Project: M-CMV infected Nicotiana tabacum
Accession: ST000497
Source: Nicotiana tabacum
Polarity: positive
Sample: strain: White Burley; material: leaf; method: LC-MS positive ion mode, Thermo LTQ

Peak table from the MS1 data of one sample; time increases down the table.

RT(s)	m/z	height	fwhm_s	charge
129	96.1	1.8e5	7	-
129	252.0	9.2e4	2	1
132	319.3	3.2e5	2	1
132	173.1	1.5e5	2	-
132	300.4	1.6e5	2	1
132	599.5	1.2e5	2	1
133	161.0	3.1e5	2	1
134	298.1	6.2e4	2	-
135	210.2	7.5e6	2	1
135	419.1	1.3e6	2	1
135	232.2	8.9e4	2	1
135	209.2	7.5e5	2	-
135	418.3	3.7e5	2	-
135	488.0	6.6e4	2	1
135	579.3	6.4e4	2	1
135	208.2	5.6e4	2	-
135	392.4	5.5e4	2	-
136	205.1	4.7e5	2	1
137	316.3	3.5e5	2	1
138	442.1	7.8e4	3	1
138	295.1	5.6e4	3	-
139	256.1	1.1e5	2	1
140	130.2	2.3e6	2	1
140	408.0	6.9e4	2	1
140	545.2	2.5e5	2	1
140	300.5	1.7e5	2	1
141	387.1	1.3e5	2	1
141	392.3	5.9e4	2	1
141	342.2	8.4e4	2	1
142	318.2	1.5e5	2	1
142	323.2	5.7e4	2	1
144	138.0	1.3e5	2	1
144	322.2	6.7e4	2	-
144	174.2	5.8e4	2	-
144	442.1	5.9e4	2	1
145	190.1	7.1e4	2	-
146	95.6	8.6e4	6	-
148	96.2	2.7e5	4	-
151	114.0	4.1e5	2	1
151	227.1	6.8e4	1	1
